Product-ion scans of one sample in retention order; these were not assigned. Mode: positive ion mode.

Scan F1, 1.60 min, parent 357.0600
productMz <- c(245.1570, 267.0378, 268.1139, 268.9950, 286.9188, 321.3697, 338.3614, 339.1579, 340.1269, 341.0193)
intensity <- c(15, 37, 11, 100, 8, 8, 13, 75, 26, 15)

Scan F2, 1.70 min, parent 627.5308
productMz <- c(341.2591, 421.2691, 442.3860, 529.4258, 592.3744, 601.0897, 609.2987, 610.3726, 615.7272, 618.6325)
intensity <- c(100, 4, 8, 5, 5, 5, 20, 19, 42, 5)

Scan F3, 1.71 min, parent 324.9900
productMz <- c(165.0868, 211.1298, 269.1292, 278.8128, 297.0064, 312.9997)
intensity <- c(100, 50, 81, 62, 63, 51)

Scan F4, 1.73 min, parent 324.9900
productMz <- c(251.1060, 267.2167, 269.0323, 279.1571, 289.2310, 290.2662, 297.2130, 306.1561, 307.1563, 308.2020)
intensity <- c(7, 9, 9, 7, 12, 7, 9, 12, 100, 13)

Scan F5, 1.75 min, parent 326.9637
productMz <- c(95.0845, 98.9835, 133.0851, 153.0682, 174.9908, 233.0346, 251.0456, 285.0067, 308.0605, 326.9604)
intensity <- c(2, 67, 4, 2, 17, 5, 2, 4, 3, 100)

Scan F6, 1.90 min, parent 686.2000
productMz <- c(342.1396, 355.0356, 357.0907, 429.0590, 430.0765, 431.0988, 588.4512, 668.4019, 669.3842, 674.3292)
intensity <- c(9, 17, 13, 43, 29, 100, 11, 35, 13, 31)

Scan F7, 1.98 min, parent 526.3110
productMz <- c(341.2909, 385.2815, 421.3556, 449.4731, 482.2351, 507.4179, 508.3437, 509.2742, 517.1295, 518.1010)
intensity <- c(20, 12, 4, 2, 2, 5, 100, 23, 7, 7)

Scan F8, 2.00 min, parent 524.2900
productMz <- c(184.0671, 339.2426, 419.3271, 437.3453, 464.3350, 481.0951, 506.2097, 507.2432, 515.0587, 515.8318)
intensity <- c(3, 42, 5, 5, 3, 7, 100, 15, 7, 6)

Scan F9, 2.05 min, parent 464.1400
productMz <- c(196.9871, 404.2338, 420.2307, 429.4590, 435.2683, 446.0912, 447.0919, 453.1509, 454.9040, 455.8074)
intensity <- c(12, 5, 9, 7, 5, 100, 67, 8, 8, 6)

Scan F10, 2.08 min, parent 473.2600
productMz <- c(375.2152, 413.0662, 417.2164, 429.1552, 431.1633, 437.1356, 446.0231, 455.2081, 456.1762, 464.1266)
intensity <- c(15, 61, 18, 27, 32, 13, 12, 100, 36, 20)

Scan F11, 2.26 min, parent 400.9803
productMz <- c(201.0926, 300.2196, 301.1975, 311.2656, 341.2299, 382.4121, 383.1790, 384.1283, 385.9546, 392.4747)
intensity <- c(14, 24, 24, 12, 13, 17, 100, 33, 22, 21)

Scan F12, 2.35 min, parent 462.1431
productMz <- c(403.2640, 404.9315, 417.2561, 418.1565, 431.0511, 432.2581, 444.2207, 445.1393, 452.8176, 453.7948)
intensity <- c(4, 3, 3, 3, 3, 4, 36, 100, 6, 4)

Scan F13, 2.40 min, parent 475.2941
productMz <- c(363.2357, 377.2765, 415.2664, 416.2919, 419.2229, 431.2881, 439.4405, 445.0746, 457.2543, 458.2767)
intensity <- c(10, 3, 6, 22, 100, 3, 3, 2, 15, 10)

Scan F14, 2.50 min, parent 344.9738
productMz <- c(233.1124, 242.9040, 301.2057, 309.2119, 313.2407, 326.1024, 327.0999, 328.3117, 328.9662, 340.3169)
intensity <- c(10, 3, 4, 3, 4, 12, 100, 11, 12, 3)

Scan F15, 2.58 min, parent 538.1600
productMz <- c(280.9958, 281.9821, 282.9870, 339.2697, 433.3018, 505.1184, 519.4329, 520.2200, 521.1107, 521.8566)
intensity <- c(5, 3, 8, 3, 4, 32, 3, 23, 100, 6)

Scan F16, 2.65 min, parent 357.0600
productMz <- c(115.0761, 227.2041, 245.2520, 267.1217, 268.0786, 268.9843, 287.0474, 329.0297, 339.1624, 340.0547)
intensity <- c(14, 11, 24, 30, 14, 100, 18, 13, 88, 84)

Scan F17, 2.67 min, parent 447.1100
productMz <- c(141.1198, 289.2008, 342.9858, 403.1087, 428.1257, 429.0758, 430.0674, 431.0386, 431.7063, 437.7290)
intensity <- c(3, 3, 3, 5, 6, 48, 13, 100, 4, 3)

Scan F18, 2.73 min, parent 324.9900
productMz <- c(211.2257, 255.1870, 265.2078, 269.1166, 281.1833, 289.1842, 290.1573, 306.2449, 307.1425, 308.1328)
intensity <- c(8, 20, 15, 15, 20, 13, 9, 17, 100, 11)

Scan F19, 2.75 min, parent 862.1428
productMz <- c(507.0410, 676.4469, 677.7735, 774.6804, 809.1730, 827.0009, 830.2963, 843.7901, 844.8149, 846.5648)
intensity <- c(15, 10, 18, 9, 9, 51, 8, 21, 100, 8)

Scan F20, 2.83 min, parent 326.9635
productMz <- c(133.0659, 174.9793, 239.1313, 250.9575, 252.1990, 267.2347, 291.1927, 297.0957, 308.2925, 309.2440)
intensity <- c(5, 7, 2, 100, 3, 3, 3, 3, 4, 16)

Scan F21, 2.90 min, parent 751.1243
productMz <- c(566.4830, 653.6290, 707.3901, 714.5772, 715.5348, 716.2166, 717.0669, 732.7088, 734.0171, 735.0280)
intensity <- c(2, 5, 2, 2, 4, 65, 2, 5, 100, 3)

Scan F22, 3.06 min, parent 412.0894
productMz <- c(356.2556, 366.2207, 368.1174, 370.1155, 376.1792, 377.2690, 384.0836, 394.1148, 395.1175, 403.7592)
intensity <- c(15, 11, 29, 14, 9, 9, 15, 71, 100, 27)

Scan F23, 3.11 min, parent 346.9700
productMz <- c(108.1260, 287.1802, 301.3114, 303.2136, 311.1788, 328.2082, 329.0912, 329.9772, 330.9482, 340.6841)
intensity <- c(20, 8, 8, 9, 6, 8, 100, 22, 6, 5)

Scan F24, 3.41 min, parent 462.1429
productMz <- c(331.2105, 389.1070, 403.1118, 404.8767, 418.2677, 429.0203, 444.1065, 445.0962, 446.1072, 453.1753)
intensity <- c(1, 1, 3, 2, 2, 1, 18, 100, 1, 6)

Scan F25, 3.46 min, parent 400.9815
productMz <- c(201.1189, 283.1387, 299.1730, 300.1692, 301.1909, 329.1817, 382.2154, 383.2292, 385.9246, 391.4695)
intensity <- c(20, 12, 22, 49, 32, 14, 14, 100, 28, 9)

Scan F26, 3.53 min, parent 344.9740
productMz <- c(233.1088, 288.1806, 301.2084, 309.3297, 310.1598, 314.9814, 326.1812, 327.1071, 328.1244, 328.9220)
intensity <- c(2, 2, 2, 2, 2, 3, 8, 100, 8, 18)

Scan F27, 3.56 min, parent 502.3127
productMz <- c(281.0866, 361.2226, 415.1895, 457.6800, 459.2902, 467.2278, 484.2007, 485.3114, 493.1803, 494.0497)
intensity <- c(16, 57, 21, 17, 11, 14, 87, 100, 18, 16)

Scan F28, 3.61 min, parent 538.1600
productMz <- c(280.9781, 281.9842, 283.0015, 353.2751, 433.2765, 505.0897, 519.3619, 520.2615, 521.1339, 522.1012)
intensity <- c(8, 4, 9, 1, 2, 32, 2, 11, 100, 2)

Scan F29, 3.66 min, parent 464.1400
productMz <- c(327.9520, 364.2606, 404.1423, 420.2075, 428.9736, 446.1738, 447.1078, 448.1160, 455.1703, 458.5312)
intensity <- c(4, 3, 8, 4, 4, 52, 100, 4, 14, 5)

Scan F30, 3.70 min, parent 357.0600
productMz <- c(135.0167, 245.1575, 266.9982, 267.9673, 268.9808, 287.0644, 339.1674, 340.4234, 341.1441, 348.3640)
intensity <- c(5, 4, 23, 17, 100, 10, 12, 6, 11, 5)

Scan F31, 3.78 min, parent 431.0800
productMz <- c(158.9128, 208.8791, 210.9814, 318.8720, 320.8860, 321.8866, 341.0172, 342.0274, 342.9947, 413.0493)
intensity <- c(10, 6, 4, 50, 100, 4, 7, 6, 41, 11)

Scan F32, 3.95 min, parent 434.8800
productMz <- c(210.8829, 320.8830, 322.8830, 324.9030, 379.0923, 399.2703, 416.2515, 417.2802, 418.3161, 425.9252)
intensity <- c(11, 34, 100, 32, 9, 9, 21, 95, 18, 12)

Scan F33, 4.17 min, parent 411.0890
productMz <- c(274.9432, 367.1567, 368.1459, 369.2082, 375.3752, 383.2992, 393.1644, 394.0630, 402.3017, 407.6998)
intensity <- c(71, 15, 10, 46, 14, 15, 100, 28, 36, 17)

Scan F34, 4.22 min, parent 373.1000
productMz <- c(91.0567, 93.0542, 268.9805, 270.9723, 283.0472, 285.0074, 286.0074, 287.0045, 301.0569, 357.0658)
intensity <- c(18, 5, 5, 8, 6, 26, 14, 100, 10, 10)

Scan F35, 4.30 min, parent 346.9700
productMz <- c(108.0422, 151.1362, 301.2852, 303.0107, 310.2552, 317.3190, 328.3993, 329.0768, 330.1848, 338.0495)
intensity <- c(8, 3, 7, 7, 3, 6, 5, 100, 12, 11)

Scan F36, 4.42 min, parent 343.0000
productMz <- c(239.0157, 240.1996, 243.1188, 297.1954, 307.2499, 313.0062, 324.2324, 325.1770, 326.8134, 327.9816)
intensity <- c(6, 18, 12, 5, 5, 23, 10, 93, 100, 5)

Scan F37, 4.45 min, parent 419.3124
productMz <- c(127.1268, 275.0988, 293.2462, 363.1586, 384.1749, 389.1925, 401.1591, 402.1128, 402.9849, 410.8108)
intensity <- c(15, 26, 15, 25, 6, 20, 100, 30, 11, 8)

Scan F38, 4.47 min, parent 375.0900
productMz <- c(239.0361, 240.1252, 254.0263, 329.4074, 342.8421, 345.1956, 357.2225, 358.1305, 359.0336, 359.8122)
intensity <- c(2, 2, 3, 2, 2, 5, 11, 10, 100, 2)

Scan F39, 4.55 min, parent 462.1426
productMz <- c(239.2047, 402.2901, 418.2758, 432.2722, 437.1285, 444.0773, 445.0922, 448.2853, 452.7482, 453.7046)
intensity <- c(2, 2, 2, 2, 2, 14, 100, 3, 3, 5)

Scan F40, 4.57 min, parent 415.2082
productMz <- c(91.0515, 119.0504, 126.9838, 132.9840, 277.0717, 279.0994, 295.0846, 397.2342, 398.2778, 406.3466)
intensity <- c(4, 100, 6, 6, 9, 5, 29, 15, 5, 5)

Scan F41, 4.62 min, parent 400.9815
productMz <- c(299.2525, 300.2313, 301.1283, 341.1378, 356.9374, 365.2612, 371.1920, 383.2202, 384.2032, 385.9917)
intensity <- c(16, 40, 23, 18, 9, 9, 61, 100, 53, 17)

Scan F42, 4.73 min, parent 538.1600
productMz <- c(149.0438, 167.0543, 281.0491, 282.0494, 283.0463, 299.0596, 300.0599, 301.0566, 346.9716, 521.9149)
intensity <- c(85, 27, 59, 24, 60, 87, 44, 100, 45, 33)

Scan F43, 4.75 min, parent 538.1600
productMz <- c(280.9937, 281.9917, 282.9922, 433.2260, 448.7537, 505.0703, 519.3176, 520.3586, 521.1131, 521.7657)
intensity <- c(8, 4, 11, 2, 3, 35, 2, 19, 100, 5)

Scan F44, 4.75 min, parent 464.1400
productMz <- c(164.9189, 180.8923, 267.7258, 302.9660, 306.8500, 322.8229, 330.9492, 404.9352, 424.8017, 446.0003)
intensity <- c(20, 31, 9, 9, 13, 100, 9, 40, 9, 20)

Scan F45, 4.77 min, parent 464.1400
productMz <- c(197.0522, 404.2000, 428.4738, 429.2482, 434.3393, 436.0692, 446.1244, 447.0886, 455.4373, 458.0744)
intensity <- c(6, 5, 4, 6, 9, 10, 65, 100, 17, 5)

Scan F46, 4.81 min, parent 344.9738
productMz <- c(108.0436, 179.0649, 239.0797, 253.0576, 258.0275, 268.9763, 270.9551, 310.0382, 317.0905, 328.0480)
intensity <- c(51, 4, 3, 3, 4, 28, 10, 23, 3, 100)

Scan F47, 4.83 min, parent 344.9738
productMz <- c(179.0967, 239.0356, 302.1708, 311.1442, 327.2015, 328.0558, 329.1658, 330.0781, 337.2802, 338.2107)
intensity <- c(3, 2, 7, 3, 17, 100, 15, 4, 2, 3)

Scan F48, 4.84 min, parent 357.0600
productMz <- c(91.0567, 93.0535, 268.9926, 269.9764, 270.9733, 285.0074, 286.0075, 287.0044, 341.0323, 357.0644)
intensity <- c(17, 4, 5, 3, 9, 32, 31, 100, 4, 90)

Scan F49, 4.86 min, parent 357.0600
productMz <- c(135.0383, 266.9888, 267.9647, 268.9437, 269.8561, 270.9543, 287.0162, 339.1053, 340.1391, 340.9901)
intensity <- c(5, 21, 18, 100, 3, 3, 9, 23, 12, 9)

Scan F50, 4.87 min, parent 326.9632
productMz <- c(98.9835, 133.0489, 133.0849, 134.0883, 174.9908, 177.1107, 221.1000, 221.1370, 233.0350, 326.9596)
intensity <- c(26, 3, 65, 4, 6, 9, 4, 3, 3, 100)

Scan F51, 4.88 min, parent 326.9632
productMz <- c(89.0735, 133.0232, 175.0315, 177.0660, 221.0782, 239.1064, 250.9504, 283.1847, 309.1526, 310.1587)
intensity <- c(25, 82, 11, 51, 42, 21, 91, 16, 100, 19)

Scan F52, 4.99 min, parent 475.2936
productMz <- c(363.1614, 415.2394, 416.2472, 419.2228, 427.2191, 439.2562, 445.2307, 457.2821, 458.2462, 466.2384)
intensity <- c(8, 2, 4, 100, 2, 2, 9, 30, 13, 2)

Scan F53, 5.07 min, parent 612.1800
productMz <- c(149.0434, 221.0826, 239.0935, 285.0070, 286.0073, 287.0039, 299.0601, 355.0663, 357.0642, 402.9781)
intensity <- c(49, 57, 35, 100, 42, 77, 33, 53, 82, 34)

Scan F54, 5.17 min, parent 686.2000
productMz <- c(340.9860, 343.0050, 355.0420, 357.1163, 429.0857, 430.0777, 431.0742, 549.8398, 668.3525, 669.2700)
intensity <- c(6, 8, 9, 16, 53, 34, 100, 5, 11, 7)

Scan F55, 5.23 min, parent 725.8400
productMz <- c(601.9117, 611.5156, 631.8886, 681.4410, 683.9642, 684.7897, 685.8083, 702.9117, 707.8787, 708.7417)
intensity <- c(2, 2, 6, 2, 3, 100, 3, 27, 5, 36)

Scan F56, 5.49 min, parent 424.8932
productMz <- c(158.9389, 310.9872, 330.9406, 383.9316, 388.1589, 389.1483, 406.1245, 407.1779, 408.1012, 415.9893)
intensity <- c(100, 7, 7, 5, 3, 2, 10, 19, 5, 3)

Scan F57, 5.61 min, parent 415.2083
productMz <- c(119.0255, 126.9652, 132.9637, 277.0508, 279.0453, 295.0749, 326.9141, 397.1405, 398.0048, 406.3320)
intensity <- c(100, 7, 6, 7, 4, 28, 3, 14, 7, 4)

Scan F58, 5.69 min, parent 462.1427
productMz <- c(119.0846, 120.0883, 291.9366, 309.9475, 362.9064, 386.8736, 402.9597, 404.9399, 427.0002, 444.0232)
intensity <- c(58, 26, 73, 27, 68, 40, 100, 50, 19, 88)

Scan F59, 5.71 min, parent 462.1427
productMz <- c(119.0113, 347.9410, 367.8725, 369.0038, 385.9072, 420.8938, 427.2271, 444.0553, 445.0680, 445.9958)
intensity <- c(5, 4, 26, 4, 6, 15, 7, 32, 100, 5)

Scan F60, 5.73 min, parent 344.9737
productMz <- c(173.1108, 250.8318, 285.1430, 299.0804, 309.2298, 315.1174, 326.0354, 327.0970, 328.0770, 328.9278)
intensity <- c(4, 14, 4, 5, 4, 4, 19, 100, 27, 15)

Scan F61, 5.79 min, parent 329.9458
productMz <- c(96.9943, 98.9833, 149.0617, 163.0706, 180.0098, 294.9914, 311.0381, 311.9380, 312.0158, 312.1077)
intensity <- c(67, 77, 37, 68, 26, 29, 24, 39, 83, 100)

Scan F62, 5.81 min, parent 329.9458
productMz <- c(163.0621, 229.1602, 252.9612, 254.0706, 288.0462, 288.9042, 299.1303, 311.2431, 312.0687, 313.0428)
intensity <- c(4, 4, 6, 15, 5, 29, 5, 44, 100, 15)

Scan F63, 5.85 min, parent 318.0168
productMz <- c(151.1273, 199.2401, 203.9634, 247.3049, 272.1156, 277.0403, 283.1928, 299.1790, 300.1943, 301.1404)
intensity <- c(8, 5, 6, 4, 5, 7, 8, 6, 100, 20)

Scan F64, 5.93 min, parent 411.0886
productMz <- c(297.0526, 317.1433, 365.2537, 369.0824, 369.9915, 375.0420, 381.2333, 393.1017, 393.9814, 402.4348)
intensity <- c(46, 14, 15, 44, 18, 12, 13, 100, 50, 19)

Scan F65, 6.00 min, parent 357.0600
productMz <- c(91.0567, 93.0536, 195.0976, 268.9938, 270.9726, 285.0073, 286.0074, 287.0043, 341.0325, 357.0643)
intensity <- c(16, 3, 3, 4, 8, 29, 30, 100, 3, 90)

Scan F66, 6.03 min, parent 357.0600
productMz <- c(266.9728, 267.9598, 268.9365, 287.0822, 297.0350, 313.0958, 339.1176, 340.2321, 341.0721, 357.0625)
intensity <- c(21, 12, 100, 9, 7, 8, 57, 10, 9, 22)

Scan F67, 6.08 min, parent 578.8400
productMz <- c(158.9750, 465.0551, 519.2504, 549.3680, 560.3266, 561.1354, 561.8613, 562.8916, 569.7084, 570.3666)
intensity <- c(92, 36, 15, 21, 49, 100, 71, 17, 19, 28)

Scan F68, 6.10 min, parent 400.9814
productMz <- c(287.0836, 300.1293, 301.1357, 341.0681, 359.8536, 371.1877, 382.2794, 383.1754, 384.1299, 385.9423)
intensity <- c(18, 24, 16, 19, 19, 37, 16, 100, 44, 17)

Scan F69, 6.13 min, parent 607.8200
productMz <- c(493.0844, 494.0437, 513.6568, 566.6700, 573.3674, 589.4847, 590.6935, 591.3784, 598.6820, 599.4810)
intensity <- c(7, 8, 3, 6, 4, 14, 100, 26, 5, 4)

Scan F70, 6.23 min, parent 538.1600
productMz <- c(149.0436, 281.0489, 283.0458, 299.0594, 300.0602, 301.0564, 346.9714, 378.8841, 460.9472, 521.9132)
intensity <- c(72, 50, 56, 81, 34, 100, 52, 42, 46, 34)

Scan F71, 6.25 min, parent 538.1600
productMz <- c(281.0166, 282.9878, 477.8598, 496.8112, 497.8093, 505.0665, 514.8425, 520.1818, 521.1273, 521.9043)
intensity <- c(7, 9, 15, 24, 12, 31, 4, 17, 100, 5)

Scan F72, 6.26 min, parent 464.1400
productMz <- c(234.8957, 252.9078, 270.9142, 276.8751, 293.9315, 294.8883, 364.9023, 388.8755, 404.9363, 445.9980)
intensity <- c(12, 19, 11, 16, 13, 17, 27, 36, 100, 52)

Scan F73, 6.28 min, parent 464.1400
productMz <- c(350.0227, 369.9639, 404.0358, 422.8275, 429.2531, 434.1025, 446.0545, 447.1174, 447.8414, 454.7304)
intensity <- c(5, 10, 7, 23, 10, 5, 52, 100, 6, 5)

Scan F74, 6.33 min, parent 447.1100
productMz <- c(159.0159, 333.0973, 341.0878, 343.0755, 401.2027, 405.8871, 417.3105, 429.1815, 430.1277, 431.0816)
intensity <- c(4, 5, 4, 4, 4, 9, 7, 20, 14, 100)

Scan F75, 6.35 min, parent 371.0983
productMz <- c(91.0567, 149.0441, 266.9964, 268.9756, 281.0494, 285.0073, 299.0594, 301.1122, 339.0349, 355.0666)
intensity <- c(14, 2, 5, 7, 3, 100, 5, 2, 2, 39)

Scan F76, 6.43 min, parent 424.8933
productMz <- c(158.9224, 310.0292, 311.0648, 330.9827, 383.9064, 389.2448, 406.1151, 407.1446, 408.1368, 415.7612)
intensity <- c(100, 3, 6, 9, 7, 4, 12, 25, 6, 6)

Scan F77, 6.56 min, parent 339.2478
productMz <- c(165.0375, 211.0744, 225.0897, 269.1124, 279.1567, 293.1654, 303.1813, 321.1366, 322.1443, 339.2507)
intensity <- c(10, 69, 17, 100, 15, 8, 10, 46, 20, 19)

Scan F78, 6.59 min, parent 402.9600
productMz <- c(105.0683, 195.0792, 232.9389, 283.2607, 320.0601, 344.9739, 345.9722, 385.0584, 386.9281, 402.9549)
intensity <- c(2, 5, 1, 8, 1, 3, 6, 2, 11, 100)

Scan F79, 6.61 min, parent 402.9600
productMz <- c(283.2808, 289.0177, 308.8972, 359.1518, 361.2854, 384.1975, 385.1621, 386.0363, 387.0772, 387.9360)
intensity <- c(17, 16, 30, 14, 10, 25, 100, 30, 18, 29)

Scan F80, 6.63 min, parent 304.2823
productMz <- c(121.9963, 241.0291, 245.0753, 256.2156, 259.2160, 260.2820, 269.0435, 273.1261, 286.0760, 287.0658)
intensity <- c(11, 16, 11, 16, 9, 9, 17, 10, 100, 98)

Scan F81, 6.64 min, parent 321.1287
productMz <- c(98.9835, 106.0854, 146.9805, 221.1492, 233.1490, 251.1595, 291.2266, 302.2665, 303.2701, 321.1282)
intensity <- c(5, 10, 6, 68, 6, 67, 5, 17, 4, 100)

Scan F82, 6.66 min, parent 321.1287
productMz <- c(210.9001, 221.1613, 251.1167, 275.1677, 277.1272, 286.1238, 291.1602, 302.2557, 303.1185, 304.0202)
intensity <- c(4, 24, 100, 5, 4, 3, 21, 13, 31, 11)

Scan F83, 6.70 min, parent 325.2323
productMz <- c(151.0698, 165.0737, 209.0824, 211.0876, 233.1270, 255.1007, 279.1573, 284.1021, 307.1280, 308.1959)
intensity <- c(2, 7, 9, 34, 3, 100, 7, 2, 12, 4)

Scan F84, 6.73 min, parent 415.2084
productMz <- c(119.0505, 126.9813, 133.0927, 247.1294, 277.0544, 279.1104, 295.1053, 397.1947, 398.1201, 406.0585)
intensity <- c(100, 6, 5, 3, 6, 4, 27, 17, 6, 3)

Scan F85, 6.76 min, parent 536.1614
productMz <- c(149.0435, 167.0539, 221.0823, 223.0616, 281.0487, 299.0592, 344.9731, 359.0252, 415.0327, 520.9131)
intensity <- c(44, 15, 10, 9, 64, 100, 26, 15, 34, 8)

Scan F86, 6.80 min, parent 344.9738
productMz <- c(250.9193, 285.1447, 299.1435, 309.1662, 315.1029, 317.1614, 326.1088, 327.1172, 328.1966, 329.0515)
intensity <- c(4, 7, 5, 4, 5, 3, 17, 100, 7, 14)

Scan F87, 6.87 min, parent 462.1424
productMz <- c(367.9951, 402.0148, 402.9975, 420.9691, 427.2243, 432.1492, 444.0944, 445.0984, 452.8481, 453.9050)
intensity <- c(5, 4, 4, 8, 20, 8, 50, 100, 5, 5)

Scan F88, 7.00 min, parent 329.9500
productMz <- c(215.1245, 253.0522, 254.0249, 284.1645, 288.9078, 294.3072, 299.1093, 311.1856, 312.1198, 313.0901)
intensity <- c(10, 8, 9, 8, 36, 8, 8, 74, 100, 59)

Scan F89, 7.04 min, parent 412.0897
productMz <- c(323.2686, 329.9598, 337.2300, 342.3362, 366.2315, 377.1769, 393.3683, 394.1947, 395.1464, 403.3505)
intensity <- c(13, 18, 10, 10, 14, 9, 12, 100, 81, 22)

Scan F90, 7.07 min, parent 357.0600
productMz <- c(257.0695, 267.0410, 268.0915, 268.9810, 287.0334, 311.2390, 339.1738, 340.1396, 341.0311, 357.0595)
intensity <- c(22, 18, 16, 93, 16, 16, 100, 25, 15, 21)

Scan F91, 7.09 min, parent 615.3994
productMz <- c(412.3580, 430.3325, 448.2892, 501.0775, 561.3869, 574.8191, 579.3578, 580.0372, 597.3631, 598.1011)
intensity <- c(2, 5, 14, 9, 8, 5, 25, 4, 100, 17)

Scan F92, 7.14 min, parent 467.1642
productMz <- c(333.0941, 353.0482, 407.0545, 423.3103, 437.2243, 448.5339, 449.2075, 450.1062, 459.4447, 467.1599)
intensity <- c(18, 61, 12, 21, 19, 12, 100, 36, 8, 95)

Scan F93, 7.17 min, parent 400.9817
productMz <- c(287.0535, 299.1733, 300.1172, 355.2756, 365.2716, 371.2398, 382.3153, 383.2053, 384.1453, 385.9516)
intensity <- c(18, 14, 16, 19, 15, 35, 14, 100, 23, 19)

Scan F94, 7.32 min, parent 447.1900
productMz <- c(119.0309, 120.0544, 297.0808, 401.2615, 411.1450, 417.2680, 429.1890, 430.1849, 431.1056, 438.0110)
intensity <- c(17, 9, 5, 5, 4, 14, 52, 14, 100, 5)

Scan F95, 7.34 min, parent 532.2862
productMz <- c(445.2486, 479.2523, 488.3608, 491.9637, 497.3372, 501.2933, 502.3684, 514.2338, 515.2441, 523.5230)
intensity <- c(32, 13, 13, 13, 26, 15, 27, 100, 100, 33)

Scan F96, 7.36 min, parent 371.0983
productMz <- c(91.0568, 149.0437, 165.0873, 266.9972, 268.9763, 281.0493, 285.0076, 299.0597, 301.1162, 355.0670)
intensity <- c(13, 4, 5, 4, 7, 3, 100, 6, 4, 40)

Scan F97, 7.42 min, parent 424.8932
productMz <- c(158.9262, 311.0896, 365.1177, 368.1009, 381.1246, 389.2508, 395.1045, 406.2156, 407.1383, 408.1402)
intensity <- c(82, 11, 10, 12, 10, 13, 22, 33, 100, 22)

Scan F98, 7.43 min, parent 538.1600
productMz <- c(149.0436, 281.0493, 283.0457, 299.0590, 300.0600, 301.0562, 417.0307, 460.9472, 521.9135, 522.9118)
intensity <- c(60, 54, 61, 84, 40, 100, 57, 87, 77, 59)

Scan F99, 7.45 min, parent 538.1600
productMz <- c(281.0724, 283.0136, 477.9409, 496.7984, 505.1102, 519.4546, 520.1804, 521.1333, 521.9150, 522.9683)
intensity <- c(7, 10, 7, 9, 32, 8, 45, 100, 5, 4)

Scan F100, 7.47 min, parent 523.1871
productMz <- c(438.2757, 443.1824, 467.1827, 479.2459, 488.2169, 493.1953, 504.4901, 505.2310, 506.1795, 506.8955)
intensity <- c(6, 24, 13, 6, 17, 5, 13, 42, 100, 5)

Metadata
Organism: Homo sapiens
Acquired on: LTQ Orbitrap Velos
Preparation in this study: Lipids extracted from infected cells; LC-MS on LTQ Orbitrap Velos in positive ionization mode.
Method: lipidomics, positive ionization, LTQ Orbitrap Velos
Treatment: icSARS-CoV infection
Time: 24 h post-infection
Dose: MOI 5
Strain: 2B4
Material: cells
Dataset: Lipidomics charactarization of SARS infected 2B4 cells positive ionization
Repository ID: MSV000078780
